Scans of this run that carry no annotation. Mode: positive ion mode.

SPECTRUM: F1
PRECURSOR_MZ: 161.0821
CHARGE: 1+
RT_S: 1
161.0822   1.00
134.0713   0.16
121.0637   0.35
120.0558   0.86
119.0606   0.18
108.0557   0.05
96.0448   0.23
95.0608   0.21
93.0451   0.72
92.0499   0.10
79.0295   0.15
69.0454   0.05
68.0500   0.32
54.0345   0.11

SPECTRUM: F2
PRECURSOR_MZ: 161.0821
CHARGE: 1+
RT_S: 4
161.0822   1.00
134.0712   0.19
121.0638   0.25
120.0558   0.73
119.0604   0.16
108.0556   0.05
96.0448   0.20
95.0607   0.20
93.0452   0.61
92.0498   0.11
79.0296   0.12
68.0500   0.36
67.0296   0.05
54.0345   0.07

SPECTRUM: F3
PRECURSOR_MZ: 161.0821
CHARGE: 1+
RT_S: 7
161.0821   1.00
134.0715   0.19
121.0640   0.31
120.0557   0.81
119.0607   0.23
111.0558   0.16
107.0606   0.05
96.0449   0.20
95.0607   0.19
93.0451   0.65
92.0498   0.05
79.0298   0.05
68.0501   0.37
54.0345   0.20

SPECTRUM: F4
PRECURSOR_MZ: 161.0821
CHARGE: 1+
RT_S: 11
161.0822   1.00
134.0714   0.13
121.0639   0.28
120.0558   0.82
119.0605   0.19
111.0555   0.05
96.0447   0.19
95.0607   0.22
93.0451   0.62
92.0499   0.06
79.0294   0.08
68.0500   0.31
67.0297   0.06
54.0346   0.11

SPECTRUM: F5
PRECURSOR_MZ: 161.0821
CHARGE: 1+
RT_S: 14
161.0825   1.00
134.0710   0.11
121.0637   0.25
120.0559   0.80
119.0604   0.18
96.0446   0.22
95.0607   0.27
94.0408   0.06
93.0451   0.68
79.0296   0.09
69.0453   0.06
68.0500   0.36
67.0296   0.06
54.0346   0.07

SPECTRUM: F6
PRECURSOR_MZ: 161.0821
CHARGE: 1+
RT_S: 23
161.0823   1.00
134.0715   0.19
121.0636   0.23
120.0558   0.74
119.0604   0.15
96.0447   0.15
95.0609   0.18
93.0451   0.58
92.0497   0.06
79.0297   0.06
69.0452   0.05
68.0500   0.27
67.0297   0.05
54.0346   0.07

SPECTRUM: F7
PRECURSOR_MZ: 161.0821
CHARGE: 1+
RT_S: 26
161.0823   1.00
134.0712   0.17
121.0638   0.30
120.0556   0.92
119.0605   0.09
96.0447   0.24
95.0607   0.21
93.0451   0.69
92.0498   0.08
68.0500   0.37
64.0470   0.08
64.0441   0.21
64.0413   0.15
54.0344   0.17

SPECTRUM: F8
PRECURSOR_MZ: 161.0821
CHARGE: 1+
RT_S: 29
161.0821   1.00
134.0712   0.17
121.0639   0.27
120.0558   0.79
119.0605   0.19
111.0556   0.11
96.0448   0.25
95.0606   0.21
93.0451   0.54
79.0296   0.09
69.0453   0.09
68.0501   0.32
67.0297   0.05
54.0344   0.14

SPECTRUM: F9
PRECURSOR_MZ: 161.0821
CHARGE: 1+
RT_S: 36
161.0822   1.00
134.0715   0.09
121.0643   0.20
120.0558   0.85
119.0604   0.08
100.9763   0.06
96.0447   0.31
95.0607   0.12
93.0451   0.74
79.0294   0.08
74.8808   0.05
69.0454   0.07
68.8802   0.05
68.0501   0.35

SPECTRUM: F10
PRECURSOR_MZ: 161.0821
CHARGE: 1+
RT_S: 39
161.0822   1.00
134.0714   0.24
121.0638   0.26
120.0558   0.81
119.0604   0.17
111.0556   0.05
96.0448   0.18
95.0607   0.23
93.0451   0.61
92.0498   0.10
79.0295   0.12
68.0501   0.32
65.0466   0.16
54.0345   0.05

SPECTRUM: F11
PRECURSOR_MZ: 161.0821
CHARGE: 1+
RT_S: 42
161.0822   1.00
134.0709   0.17
121.0638   0.29
120.0558   0.95
119.0607   0.21
111.0556   0.12
96.0447   0.18
95.0609   0.19
93.0451   0.65
92.0499   0.09
79.0297   0.11
69.0453   0.09
68.0501   0.33
54.0346   0.11

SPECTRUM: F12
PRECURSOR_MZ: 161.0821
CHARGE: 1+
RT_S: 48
161.0818   1.00
134.0713   0.13
121.0636   0.36
120.0557   0.96
119.0607   0.10
111.0557   0.10
96.0449   0.12
95.0609   0.14
93.0451   0.75
82.0236   0.05
79.0297   0.13
69.0453   0.06
68.0500   0.27
54.0345   0.11

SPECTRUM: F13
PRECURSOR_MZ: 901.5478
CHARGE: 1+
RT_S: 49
605.2373   0.12
574.2148   0.05
573.2113   0.27
555.2009   0.08
546.2198   0.18
545.2168   1.00
535.2338   0.05
530.2254   0.05
529.2220   0.24
527.2065   0.06
518.2269   0.06
517.2220   0.23
501.2339   0.05
499.2112   0.25

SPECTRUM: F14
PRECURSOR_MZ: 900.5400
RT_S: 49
605.2397   0.12
573.2137   0.26
563.2292   0.04
562.2191   0.04
561.2134   0.08
555.2031   0.08
545.2190   1.00
535.2361   0.05
529.2242   0.23
527.2087   0.05
517.2242   0.29
499.2135   0.24
473.1937   0.05
69.0705   0.05

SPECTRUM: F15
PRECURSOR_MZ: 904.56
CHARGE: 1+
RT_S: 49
575.2199   0.30
574.2170   0.26
559.2348   0.25
548.2271   0.21
547.2249   0.98
546.2221   1.00
545.2186   0.35
532.2426   0.34
531.2371   0.74
530.2272   0.27
519.2306   0.25
518.2274   0.27
501.2230   0.28
500.2177   0.30

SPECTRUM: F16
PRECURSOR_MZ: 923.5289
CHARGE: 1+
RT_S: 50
645.2308   0.07
627.2211   0.04
601.2426   0.06
596.2010   0.04
595.1951   0.20
586.2186   0.04
585.2119   0.04
569.2146   0.08
554.1906   0.02
552.2087   0.18
551.2054   1.00
525.2275   0.03
523.2111   0.04
81.0703   0.02

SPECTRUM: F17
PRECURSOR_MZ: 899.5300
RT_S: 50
621.2336   0.25
620.2269   0.10
593.2397   0.24
562.2187   0.19
561.2133   0.85
548.2056   0.08
545.2189   0.06
533.2173   0.08
518.2274   0.13
517.2238   1.00
516.2151   0.11
515.2075   0.19
505.1803   0.07
460.2270   0.07

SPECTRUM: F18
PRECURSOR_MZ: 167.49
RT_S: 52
157.0109   0.21
152.9303   0.30
150.9510   0.17
134.9560   0.11
134.9198   1.00
116.9093   0.18
114.9863   0.11
90.9481   0.17
79.0217   0.58
78.0139   0.31
72.9376   0.09
71.9299   0.10
62.9906   0.17
61.0113   0.21

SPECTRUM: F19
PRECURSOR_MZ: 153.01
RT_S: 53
148.9770   0.25
141.0161   0.18
130.9665   0.18
123.0084   1.00
122.9409   0.14
118.0163   0.12
111.9685   0.18
109.0111   0.68
101.0137   0.40
79.0217   0.53
72.9377   0.18
71.9299   0.17
63.0071   0.26
61.0113   0.24

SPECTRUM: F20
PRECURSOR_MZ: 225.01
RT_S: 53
183.0174   0.08
166.0075   0.08
165.0066   0.65
155.0220   0.09
146.9959   0.09
137.0117   0.21
134.9563   0.07
118.9251   0.10
90.9481   0.12
72.9377   0.09
71.9298   0.16
62.0191   1.00
61.0113   0.22
55.9351   0.11

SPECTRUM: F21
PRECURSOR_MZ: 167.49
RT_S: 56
157.0110   0.33
152.9303   0.29
150.9511   0.13
134.9560   0.09
134.9198   1.00
116.9094   0.18
114.9864   0.09
90.9481   0.15
79.0218   0.53
78.0139   0.28
72.9376   0.08
71.9299   0.11
62.9906   0.14
61.0113   0.22

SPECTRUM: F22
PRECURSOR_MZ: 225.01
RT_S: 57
183.0173   0.13
166.0078   0.09
165.0067   0.86
155.0222   0.10
146.9958   0.14
137.0117   0.26
118.9250   0.09
90.9481   0.13
72.9377   0.10
71.9298   0.17
64.0148   0.08
62.0191   1.00
61.0113   0.22
55.9351   0.11

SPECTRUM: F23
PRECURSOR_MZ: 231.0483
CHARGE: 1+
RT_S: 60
231.0483   0.24
216.0248   0.01
214.1429   0.02
213.1597   0.03
148.9702   0.05
131.1178   0.05
114.0916   0.26
85.9801   1.00
84.9722   0.02
61.0113   0.02
55.0549   0.02

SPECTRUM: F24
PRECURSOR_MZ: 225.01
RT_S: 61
183.0175   0.14
166.0076   0.10
165.0066   0.91
155.0222   0.14
146.9957   0.16
137.0116   0.30
118.9249   0.11
90.9481   0.12
72.9377   0.09
71.9298   0.17
64.0149   0.08
62.0191   1.00
61.0113   0.19
55.9351   0.08

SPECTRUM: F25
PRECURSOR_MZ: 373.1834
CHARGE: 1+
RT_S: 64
373.1832   1.00
294.9541   0.10
275.1636   0.01
225.8855   0.27
203.0525   0.03
149.8789   0.01

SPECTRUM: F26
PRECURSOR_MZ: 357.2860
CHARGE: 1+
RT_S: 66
357.2858   0.50
341.2624   0.04
340.2592   0.33
339.2751   0.13
322.2484   0.13
244.2018   0.58
228.1792   0.06
227.1752   1.00
226.1912   0.09
209.1650   0.24
131.1179   0.34
114.0915   0.96
113.1076   0.05
96.0812   0.15

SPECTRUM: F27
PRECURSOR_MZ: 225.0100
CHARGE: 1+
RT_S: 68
183.0173   0.15
166.0079   0.10
165.0066   1.00
155.0221   0.11
146.9960   0.15
137.0117   0.31
118.9252   0.09
90.9482   0.12
81.0703   0.09
72.9377   0.10
71.9299   0.17
62.0191   0.99
61.0113   0.12
55.9351   0.09

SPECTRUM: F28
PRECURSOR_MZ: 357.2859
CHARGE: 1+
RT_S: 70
357.2859   0.49
340.2588   0.30
339.2751   0.15
322.2487   0.10
245.2055   0.04
244.2018   0.54
228.1785   0.05
227.1752   1.00
226.1912   0.09
209.1646   0.24
131.1179   0.30
114.0915   0.87
113.1077   0.06
96.0810   0.15

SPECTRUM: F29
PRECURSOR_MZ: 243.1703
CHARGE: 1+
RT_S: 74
243.1706   0.02
208.1328   0.03
181.0489   0.02
140.0467   0.02
131.1178   0.13
115.0948   0.04
114.0915   1.00
114.0632   0.01
113.0599   0.28
102.0916   0.01
96.0812   0.02
85.0652   0.37
84.9602   0.02
67.0549   0.01

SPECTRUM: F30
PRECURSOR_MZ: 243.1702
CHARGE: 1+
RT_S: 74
209.1361   0.01
208.1332   0.03
185.0058   0.02
166.9948   0.02
132.1213   0.02
131.1179   0.14
115.0948   0.13
114.0915   1.00
114.0636   0.04
113.0599   0.28
96.0812   0.02
86.0685   0.04
85.0652   0.42
67.0548   0.01

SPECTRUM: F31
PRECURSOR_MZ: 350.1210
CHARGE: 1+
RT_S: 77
350.1209   1.00
208.9283   0.04
125.9460   0.05
79.0214   0.05
67.9732   0.05
57.9899   0.03

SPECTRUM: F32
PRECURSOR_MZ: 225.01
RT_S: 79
183.0174   0.15
165.0066   1.00
155.0222   0.12
150.9507   0.07
146.9958   0.14
137.0117   0.27
118.9249   0.10
90.9482   0.09
72.9376   0.09
71.9298   0.14
65.0900   0.07
62.0191   0.93
61.0113   0.11
55.9351   0.10

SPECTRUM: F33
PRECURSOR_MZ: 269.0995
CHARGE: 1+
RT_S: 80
269.0990   1.00
246.0159   0.04
245.0099   0.43
208.0916   0.05
146.9460   0.19
142.9997   0.05
109.1017   0.04
104.0057   0.04
79.0217   0.07
64.0687   0.15
64.0651   0.41
63.0268   0.05
62.0191   0.16
61.0114   0.07

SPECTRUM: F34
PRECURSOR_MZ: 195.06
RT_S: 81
185.0058   0.18
151.9587   0.37
136.9353   0.57
133.9483   0.19
124.9354   0.16
118.9250   1.00
105.9173   0.38
90.9480   0.79
87.9068   0.18
79.0217   0.29
72.9376   0.26
62.0191   0.18
61.0113   0.46
55.9351   0.27

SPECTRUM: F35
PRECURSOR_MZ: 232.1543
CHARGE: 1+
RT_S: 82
215.1477   0.01
214.1436   0.24
132.1020   0.17
115.0951   0.03
115.0755   0.03
114.0915   1.00
101.0598   0.06
97.0654   0.01
96.0810   0.05
83.0497   0.01
73.0653   0.01
69.0705   0.03
55.0549   0.06

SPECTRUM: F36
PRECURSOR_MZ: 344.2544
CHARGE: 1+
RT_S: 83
327.2259   0.11
326.2441   0.15
244.2016   0.12
228.1790   0.02
228.1591   0.13
227.1752   0.36
226.1907   0.02
214.1437   0.03
131.1179   0.20
115.0950   0.02
114.0915   1.00
96.0811   0.07
89.0601   0.06
55.0549   0.02

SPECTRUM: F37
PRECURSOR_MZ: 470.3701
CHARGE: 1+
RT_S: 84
470.3696   0.54
453.3436   0.30
452.3589   0.20
357.2857   0.55
340.2590   0.43
322.2487   0.32
244.2018   0.48
228.1589   0.15
227.1752   0.88
226.1910   0.19
209.1646   0.47
131.1178   0.21
114.0915   1.00
96.0811   0.22

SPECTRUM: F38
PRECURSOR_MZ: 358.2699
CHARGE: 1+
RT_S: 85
358.2697   0.26
341.2428   0.22
340.2593   0.16
322.2491   0.06
245.1859   0.39
229.1622   0.04
228.1593   0.74
227.1753   0.38
209.1646   0.13
132.1019   0.14
131.1177   0.05
114.0916   1.00
113.1074   0.04
96.0812   0.11

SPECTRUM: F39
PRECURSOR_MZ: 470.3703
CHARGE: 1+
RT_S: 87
470.3692   0.44
453.3437   0.23
452.3607   0.18
357.2859   0.45
340.2584   0.28
322.2484   0.37
244.2015   0.40
228.1591   0.11
227.1751   0.86
226.1905   0.14
209.1649   0.44
131.1177   0.17
114.0915   1.00
96.0811   0.27

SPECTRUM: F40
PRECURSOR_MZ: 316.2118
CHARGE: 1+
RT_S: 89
316.2109   0.04
170.8860   0.01
128.1069   0.02
123.1169   0.23
115.0391   0.05
103.0950   0.02
102.0916   1.00
84.0811   0.02
81.0703   0.07
62.0606   0.06
60.0450   0.01

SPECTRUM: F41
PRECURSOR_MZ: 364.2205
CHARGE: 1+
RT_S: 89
364.2203   1.00
347.2122   0.12
346.2101   0.88
267.4667   0.02
201.4345   0.02
124.5160   0.02
122.5066   0.02
113.2159   0.02
91.7067   0.02
65.7341   0.06
65.7306   0.02
65.7250   0.02
61.3502   0.02
54.3292   0.02

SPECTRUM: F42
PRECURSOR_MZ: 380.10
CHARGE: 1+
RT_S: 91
380.0998   0.02
323.0698   0.06
297.0523   0.02
266.1836   0.02
251.2716   0.02
218.0502   0.06
217.0468   0.15
186.0457   0.10
185.0419   1.00
177.0546   0.17
153.1618   0.02
145.0283   0.06
64.0665   0.15
64.0629   0.06

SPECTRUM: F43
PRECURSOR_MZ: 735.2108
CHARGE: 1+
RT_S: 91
379.0993   0.56
272.1033   0.02
253.2019   0.02
217.0472   0.29
185.0419   1.00
120.1408   0.02
74.0027   0.02

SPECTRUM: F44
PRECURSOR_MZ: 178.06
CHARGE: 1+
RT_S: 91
178.0579   0.05
163.0389   0.05
152.9666   0.03
150.9509   0.07
150.0629   0.04
149.0596   0.23
146.0316   0.18
145.0283   1.00
135.0441   0.05
134.9562   0.09
134.0361   0.03
118.0369   0.06
117.0336   0.45
89.0389   0.09

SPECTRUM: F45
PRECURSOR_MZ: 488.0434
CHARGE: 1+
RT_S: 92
359.1798   0.07
321.2541   0.06
281.3412   0.06
217.9713   0.07
209.9647   0.14
191.9537   1.00
185.2345   0.06
178.9461   0.07
177.0546   0.30
150.9509   0.10
113.8985   0.06
76.0240   0.06
64.0070   0.77
64.0033   0.23

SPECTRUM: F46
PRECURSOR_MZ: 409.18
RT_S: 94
409.1830   1.00
328.3148   0.01
247.1313   0.01
203.0518   0.01
177.0545   0.02
63.9690   0.07

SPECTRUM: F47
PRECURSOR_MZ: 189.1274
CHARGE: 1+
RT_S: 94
189.1273   1.00
174.1037   0.08
172.1199   0.07
171.1167   0.82
159.1165   0.22
156.0931   0.36
147.1166   0.25
147.0805   0.09
145.1010   0.23
144.9471   0.09
119.0856   0.15
105.0701   0.07
79.0216   0.07
69.0340   0.06

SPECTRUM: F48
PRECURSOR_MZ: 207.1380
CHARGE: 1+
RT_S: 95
207.1379   0.32
189.1273   0.13
184.9692   0.13
149.0961   0.22
147.1168   0.17
147.0802   0.08
125.0597   0.12
123.1169   0.82
121.1012   0.11
119.0855   0.09
109.1014   0.18
105.0702   0.09
85.0288   1.00
81.0704   0.09

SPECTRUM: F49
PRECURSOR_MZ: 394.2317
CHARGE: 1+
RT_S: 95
394.2313   1.00
377.2064   0.01
376.2228   0.01
349.0755   0.01
267.1872   0.03
266.1837   0.30
150.0267   0.01
64.0870   0.07

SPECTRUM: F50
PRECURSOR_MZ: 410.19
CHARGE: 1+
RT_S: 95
410.1867   1.00
309.1248   0.03
289.9854   0.02
249.9915   0.04
231.9806   0.03
219.9809   0.02
203.0528   0.03
194.2096   0.03
177.0545   0.71
145.0283   0.18
131.9722   0.02
131.9503   0.03
92.0811   0.03
72.9373   0.03

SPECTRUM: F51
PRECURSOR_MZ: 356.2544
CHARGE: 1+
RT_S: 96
244.2014   0.04
227.1752   0.13
226.1910   0.02
208.1330   0.18
207.1492   0.02
194.0573   0.02
190.1224   0.05
131.1180   0.10
115.0950   0.03
114.0915   1.00
113.1073   0.02
113.0599   0.08
96.0812   0.07
85.0652   0.11

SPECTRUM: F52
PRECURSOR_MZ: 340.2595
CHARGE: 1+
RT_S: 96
340.2592   0.49
323.2517   0.06
322.2487   0.81
228.1597   0.04
227.1752   0.39
226.1916   0.14
210.1680   0.05
209.1648   1.00
178.0575   0.06
177.0546   0.05
114.0915   0.52
113.1075   0.18
96.0812   0.39
69.0704   0.07

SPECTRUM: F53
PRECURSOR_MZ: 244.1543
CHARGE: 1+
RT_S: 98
185.0062   0.02
166.9958   0.02
132.1020   0.17
115.0948   0.05
114.0915   1.00
113.0599   0.41
86.0686   0.02
85.0653   0.69

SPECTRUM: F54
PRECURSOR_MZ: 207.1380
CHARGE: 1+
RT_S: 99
207.1378   0.28
189.1274   0.24
165.1272   0.12
161.1323   0.26
149.0960   0.37
147.1166   0.18
123.1169   0.12
123.0805   0.82
121.1013   0.18
119.0857   0.28
107.0857   0.19
95.0858   1.00
85.0652   0.12
67.0548   0.13

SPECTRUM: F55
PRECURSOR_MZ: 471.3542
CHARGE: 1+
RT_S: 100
471.3538   0.67
454.3298   0.16
453.3431   0.38
358.2695   0.68
341.2423   0.48
340.2592   0.30
322.2487   0.34
245.1857   0.56
228.1592   0.91
227.1751   0.65
209.1647   0.45
132.1018   0.13
114.0915   1.00
96.0810   0.26

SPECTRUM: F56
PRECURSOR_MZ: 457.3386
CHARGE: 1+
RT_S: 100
440.3121   0.07
439.3279   0.16
357.2860   0.10
340.2590   0.14
327.2268   0.06
244.2018   0.15
228.1593   0.15
227.1751   0.41
226.1905   0.06
209.1645   0.09
131.1177   0.12
115.0949   0.04
114.0914   1.00
96.0811   0.10

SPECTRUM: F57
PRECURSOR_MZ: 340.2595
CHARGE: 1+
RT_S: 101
340.2593   0.67
322.2488   0.30
228.1596   0.12
227.1751   0.49
226.1908   0.13
210.1680   0.06
209.1647   1.00
178.0582   0.13
177.0547   0.09
146.0316   0.06
114.0915   0.90
113.1075   0.35
96.0811   0.83
69.0704   0.17

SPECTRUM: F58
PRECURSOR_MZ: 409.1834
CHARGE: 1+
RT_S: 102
409.1829   1.00
397.4480   0.02
388.2030   0.02
259.1165   0.02
177.0544   0.19
145.0279   0.03
106.8660   0.02

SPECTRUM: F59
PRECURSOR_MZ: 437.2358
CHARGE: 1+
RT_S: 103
437.2354   1.00
300.0882   0.01
201.2171   0.01
178.9149   0.01
149.0232   0.02
119.9900   0.01
114.0913   0.01
107.0133   0.01
63.9156   0.13
55.9599   0.01

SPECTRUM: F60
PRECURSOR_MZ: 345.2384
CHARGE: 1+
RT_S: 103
328.2312   0.01
327.2276   0.23
245.1853   0.15
229.1625   0.03
228.1591   0.62
227.1752   0.09
214.1445   0.03
137.0595   0.14
132.1019   0.18
115.0753   0.02
114.0915   1.00
96.0809   0.07
69.0703   0.03
55.0548   0.02

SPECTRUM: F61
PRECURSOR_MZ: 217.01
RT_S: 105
199.1481   0.01
174.9846   0.03
157.1012   0.01
157.0109   1.00
155.0706   0.01
139.0001   0.05
79.0217   0.02
64.0315   0.14
61.0113   0.12

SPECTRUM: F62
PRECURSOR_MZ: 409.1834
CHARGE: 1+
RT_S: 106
409.1828   1.00
247.1299   0.02
104.7653   0.02
85.4247   0.01
72.5356   0.01
63.8480   0.29
59.0658   0.02

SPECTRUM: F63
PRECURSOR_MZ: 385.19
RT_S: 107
379.1436   0.18
355.3002   0.22
205.1218   1.00
202.0404   0.24
177.1270   0.35
165.0498   0.21
116.9684   0.17
114.0913   0.42

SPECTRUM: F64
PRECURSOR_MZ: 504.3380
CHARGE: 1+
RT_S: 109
177.1117   0.02
133.0858   0.32
89.0601   1.00
87.0444   0.04

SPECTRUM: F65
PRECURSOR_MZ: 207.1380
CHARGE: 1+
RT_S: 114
207.1377   1.00
189.1277   0.69
184.9691   0.56
161.1321   0.72
149.0963   0.59
147.1165   0.85
123.1169   0.49
123.0801   0.42
121.1013   0.47
119.0857   0.70
107.0858   0.57
105.0702   0.69
85.0288   0.68
64.0774   0.58

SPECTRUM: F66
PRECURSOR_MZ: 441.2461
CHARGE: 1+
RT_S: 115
441.2458   1.00
261.1830   0.01
204.0559   0.02
203.0524   0.53
114.0915   0.01

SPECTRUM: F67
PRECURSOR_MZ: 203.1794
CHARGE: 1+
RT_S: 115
203.1794   1.00
175.0753   0.11
161.1324   0.27
147.1167   1.00
133.1012   0.35
123.1168   0.10
121.1014   0.18
119.0856   0.56
109.1014   0.42
107.0857   0.18
105.0702   0.37
95.0859   0.40
84.9602   0.11
81.0704   0.19

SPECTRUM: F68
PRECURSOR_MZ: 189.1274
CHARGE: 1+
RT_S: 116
189.1272   1.00
174.1036   0.12
171.1166   0.79
161.1324   0.12
159.1170   0.16
156.0930   0.28
147.1166   0.29
147.0804   0.12
145.1010   0.19
143.0854   0.11
119.0854   0.19
105.0699   0.11
69.0339   0.09
64.0346   0.27

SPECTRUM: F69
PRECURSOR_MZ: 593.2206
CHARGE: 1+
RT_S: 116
593.2197   0.32
431.1639   0.04
383.1468   0.17
381.1142   0.04
235.0925   0.18
234.0862   1.00
211.0960   0.04
203.0523   0.65
201.0371   0.11
185.0419   0.19
113.0212   0.10
95.0108   0.06
64.0358   0.07
64.0321   0.26

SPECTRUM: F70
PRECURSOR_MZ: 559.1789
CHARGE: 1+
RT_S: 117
559.1787   1.00
547.0676   0.08
471.1530   0.05
397.1247   0.08
309.0934   0.13
81.0637   0.05
73.9378   0.05
61.9587   0.05

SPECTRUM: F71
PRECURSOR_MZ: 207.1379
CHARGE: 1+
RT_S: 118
207.1378   0.36
189.1272   0.36
161.1324   0.35
149.0960   0.46
147.1168   0.27
147.0804   0.15
123.1168   0.17
123.0805   0.86
121.1013   0.22
119.0856   0.39
107.0858   0.23
105.0702   0.18
95.0858   1.00
67.0548   0.13

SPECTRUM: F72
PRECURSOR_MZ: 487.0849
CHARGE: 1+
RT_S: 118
487.0820   0.17
361.0406   0.05
325.0317   0.40
324.0238   1.00
233.1444   0.03
185.0421   0.37
131.0188   0.03
113.0817   0.03

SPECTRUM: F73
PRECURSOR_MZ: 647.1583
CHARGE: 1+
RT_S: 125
647.1591   0.15
501.1014   0.06
399.9860   0.01
375.9861   0.03
358.9846   0.01
339.0460   0.11
338.0395   0.29
332.1041   0.06
331.1000   1.00
243.0838   0.03
229.0683   0.01
187.0566   0.06
185.0419   0.09
71.0497   0.01

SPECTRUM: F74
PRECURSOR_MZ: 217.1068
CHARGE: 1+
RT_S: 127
217.1068   0.21
173.0807   0.41
156.0733   0.06
155.0701   1.00
129.0546   0.08
127.0753   0.08
111.0443   0.67
101.0600   0.14
89.0601   0.09
89.0238   0.05
87.0444   0.05
85.0652   0.05
83.0496   0.18
55.0549   0.09

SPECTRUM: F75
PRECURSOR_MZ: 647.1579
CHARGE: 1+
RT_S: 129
647.1610   0.27
501.1010   0.12
339.0475   0.28
338.0395   0.60
331.0999   1.00
185.0418   0.15
171.9633   0.02
169.0472   0.03
109.0360   0.02
97.9209   0.02
95.9213   0.02
89.9074   0.02
85.0288   0.03
68.0854   0.02

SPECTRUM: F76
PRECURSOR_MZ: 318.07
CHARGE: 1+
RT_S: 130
318.0688   1.00
303.0455   0.25
302.0419   0.90
286.0422   0.07
285.0392   0.25
274.0468   0.13
273.0394   0.03
257.0439   0.09
229.0495   0.05
165.0185   0.04
153.0180   0.10
151.0388   0.03
139.0387   0.06
63.9219   0.08

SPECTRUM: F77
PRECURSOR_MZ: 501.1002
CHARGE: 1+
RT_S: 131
501.0985   0.18
399.9882   0.08
376.9937   0.02
375.9880   0.12
375.0540   0.02
374.9787   0.02
371.9551   0.08
359.9927   0.01
358.9834   0.07
340.0488   0.02
339.0456   0.30
338.0394   1.00
186.0458   0.05
185.0418   0.78

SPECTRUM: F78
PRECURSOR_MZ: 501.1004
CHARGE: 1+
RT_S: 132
501.0998   0.16
392.9923   0.09
391.9802   0.13
387.9505   0.08
375.9861   0.08
375.0549   0.03
374.9792   0.28
358.9830   0.06
340.0498   0.07
339.0449   0.43
338.0396   1.00
186.0455   0.08
185.0419   0.69
64.0837   0.17

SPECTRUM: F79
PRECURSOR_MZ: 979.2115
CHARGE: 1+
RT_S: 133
672.0233   0.01
656.0936   0.02
655.0928   0.12
502.1031   0.11
501.1001   1.00
340.0498   0.04
339.0471   0.62
338.0396   0.48
185.0420   0.42

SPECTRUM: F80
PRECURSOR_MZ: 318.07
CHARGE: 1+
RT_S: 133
318.0688   1.00
303.0454   0.25
302.0421   0.86
286.0430   0.08
285.0392   0.25
274.0469   0.15
261.0760   0.03
258.0478   0.03
257.0441   0.09
229.0494   0.05
165.0182   0.04
153.0181   0.10
151.0388   0.04
139.0389   0.06

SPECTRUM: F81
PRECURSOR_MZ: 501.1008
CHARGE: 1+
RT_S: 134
501.0995   0.18
340.0507   0.03
339.0461   0.43
338.0395   1.00
189.1988   0.02
185.0418   0.30
168.9235   0.02
139.1412   0.03
133.8497   0.02
117.1095   0.03
87.9804   0.02
75.9733   0.02
62.0809   0.02

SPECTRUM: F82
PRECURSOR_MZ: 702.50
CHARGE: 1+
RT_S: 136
702.4965   1.00
64.2590   0.02

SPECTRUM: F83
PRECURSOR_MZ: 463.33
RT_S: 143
463.3254   1.00
302.0737   0.10
301.0705   0.75
286.0473   0.03
228.1587   0.01
209.1642   0.01
114.0916   0.08
96.0808   0.01

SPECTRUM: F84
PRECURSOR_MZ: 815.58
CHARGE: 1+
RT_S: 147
815.5803   1.00
431.1949   0.01
379.9082   0.01
361.7253   0.01
229.8725   0.01
140.0086   0.01
111.9255   0.01
97.8841   0.01
71.8899   0.01

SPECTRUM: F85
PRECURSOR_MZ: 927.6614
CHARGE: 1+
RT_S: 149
927.6614   1.00
64.4297   0.02

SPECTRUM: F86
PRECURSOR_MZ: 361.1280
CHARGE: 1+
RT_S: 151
165.0545   0.15
151.0385   0.02
138.0632   0.05
137.0597   1.00
119.0493   0.09
114.0917   0.01
91.0546   0.11

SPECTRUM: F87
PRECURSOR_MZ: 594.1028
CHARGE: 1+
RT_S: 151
432.0493   0.08
415.0464   0.12
341.0104   0.21
338.0082   0.13
263.9713   0.33
261.9921   0.15
250.9981   0.15
249.9920   1.00
240.0078   0.13
225.9914   0.08
209.9968   0.10
208.9895   0.13
165.0545   0.25
137.0595   0.24

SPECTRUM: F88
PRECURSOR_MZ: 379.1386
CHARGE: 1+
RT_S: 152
369.1488   0.01
246.0500   0.02
228.1591   0.02
209.1648   0.02
165.0545   0.08
151.0396   0.05
138.0632   0.06
137.0596   1.00
126.9889   0.01
119.0491   0.07
115.0947   0.09
114.0915   0.41
95.0493   0.02
91.0547   0.03

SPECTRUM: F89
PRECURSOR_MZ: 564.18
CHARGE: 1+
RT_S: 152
402.1238   0.41
401.1204   1.00
385.1265   0.06
383.1102   0.14
370.0978   0.29
369.0944   0.81
328.0870   0.04
327.0839   0.11
265.0678   0.10
233.0415   0.11
221.0389   0.06
203.0522   0.08
159.0416   0.14
137.0596   0.21

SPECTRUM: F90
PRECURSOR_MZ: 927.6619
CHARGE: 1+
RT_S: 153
927.6614   1.00

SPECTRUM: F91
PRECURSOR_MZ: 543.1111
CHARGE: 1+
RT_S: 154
543.1102   0.11
351.0170   0.03
339.0456   0.23
338.0391   1.00
227.0526   0.21
114.0915   0.16
103.1121   0.02
94.0662   0.02
64.0697   0.34

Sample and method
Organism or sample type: Euphorbiaceae
Mass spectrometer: Q-Exactive Plus
Preparation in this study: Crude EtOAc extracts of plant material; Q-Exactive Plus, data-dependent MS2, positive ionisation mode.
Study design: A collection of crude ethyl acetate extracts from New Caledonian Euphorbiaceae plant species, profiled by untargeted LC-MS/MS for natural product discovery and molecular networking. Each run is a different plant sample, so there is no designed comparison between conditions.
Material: plant crude extract
Extract: ethyl acetate
Method: Q-Exactive Plus, ddMS2, positive mode
Setting: New Caledonia
Dataset: New Caledonian Euphorbiaceae part1
Accession: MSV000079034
